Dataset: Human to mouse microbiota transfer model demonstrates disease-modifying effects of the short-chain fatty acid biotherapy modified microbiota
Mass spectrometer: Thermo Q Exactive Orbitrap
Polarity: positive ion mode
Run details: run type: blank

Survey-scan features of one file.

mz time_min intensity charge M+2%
198.0770 12.15 1.2e5 - -
172.0972 12.15 1.2e5 - -
758.8215 12.17 3.4e5 - -
208.1338 12.17 2.7e5 - -
685.8306 12.17 2.7e5 - -
614.8111 12.17 1.9e5 - -
100.1121 12.17 1.8e5 - -
189.1716 12.17 1.6e5 - -
86.0602 12.17 1.5e5 - -
142.0505 12.17 1.5e5 - -
147.9984 12.17 8.7e4 - -
212.0619 12.18 2.9e5 - -
213.1788 12.18 1.4e5 - -
134.1132 12.18 1.2e5 - -
244.1299 12.18 1.2e5 - -
413.7917 12.18 1.1e5 - -
173.1291 12.20 1.2e5 - -
187.1083 12.20 1.0e5 - -
132.0759 12.21 3.4e5 - -
241.1553 12.21 2.0e5 - -
239.1065 12.21 1.2e5 - -
352.7552 12.21 1.2e5 - -
494.2859 12.21 1.2e5 - -
348.2578 12.21 1.2e5 - -
128.9406 12.23 4.4e5 - -
915.7966 12.23 1.8e5 - -
134.0815 12.24 2.6e5 - -
212.0681 12.24 2.3e5 - -
293.1615 12.24 1.1e5 - -
1136.7422 12.26 2.9e5 - -
676.8130 12.26 2.5e5 - -
234.1343 12.26 1.8e5 - -
340.1923 12.26 1.4e5 - -
147.5878 12.28 1.7e5 - -
265.2392 12.28 1.4e5 - -
105.9539 12.28 1.3e5 - -
161.0636 12.29 3.0e5 - -
171.1207 12.29 1.1e5 - -
654.8301 12.31 4.5e5 - -
552.8127 12.31 3.1e5 - -
698.7920 12.31 1.8e5 - -
158.1179 12.31 1.5e5 - -
1158.7263 12.31 1.5e5 - -
452.3551 12.31 1.3e5 - -
297.1453 12.31 1.3e5 - -
210.1120 12.31 9.2e4 - -
174.1133 12.31 8.5e4 - -
906.7764 12.32 3.0e5 - -
1010.7690 12.32 2.0e5 - -
658.7763 12.32 1.7e5 - -
100.1121 12.32 1.5e5 - -
268.1169 12.32 1.3e5 - -
373.2091 12.34 1.5e5 - -
252.9161 12.34 1.4e5 - -
256.1287 12.34 1.3e5 - -
398.2295 12.34 1.2e5 - -
114.0664 12.34 1.1e5 - -
151.0971 12.34 1.1e5 - -
166.0893 12.35 4.3e5 - -
208.0572 12.35 3.1e5 - -
209.1653 12.35 1.8e5 - -
237.1800 12.35 1.6e5 - -
633.8505 12.35 1.6e5 - -
166.1079 12.35 1.4e5 - -
359.1828 12.35 1.3e5 - -
314.9035 12.35 8.6e4 - -
340.2266 12.37 2.4e5 - -
229.1817 12.37 1.9e5 - -
265.1389 12.37 1.5e5 - -
220.1338 12.37 1.3e5 - -
210.1368 12.37 1.1e5 - -
343.1541 12.37 1.1e5 - -
727.8214 12.38 2.9e5 - -
590.8574 12.38 2.7e5 - -
853.7938 12.38 2.5e5 - -
270.8954 12.38 1.6e5 - -
123.1034 12.38 1.4e5 - -
679.5719 12.38 1.3e5 - -
176.0926 12.38 1.2e5 - -
123.0970 12.40 2.6e5 - -
340.3030 12.40 2.5e5 - -
318.8817 12.41 1.4e5 - -
129.0662 12.41 9.9e4 - -
168.0771 12.41 8.7e4 - -
212.0336 12.43 4.1e5 - -
413.8615 12.43 1.8e5 - -
1114.7609 12.43 1.7e5 - -
100.1120 12.43 1.5e5 - -
256.1393 12.43 1.3e5 - -
225.1324 12.45 3.8e5 - -
317.1731 12.45 1.7e5 - -
636.7923 12.45 1.3e5 - -
113.0713 12.45 8.8e4 - -
256.0596 12.46 4.2e5 - -
778.8312 12.46 3.9e5 - -
193.1109 12.46 2.7e5 - -
200.1763 12.46 1.8e5 - -
760.7908 12.46 1.1e5 - -
212.0157 12.46 1.0e5 - -
161.1078 12.46 1.0e5 - -
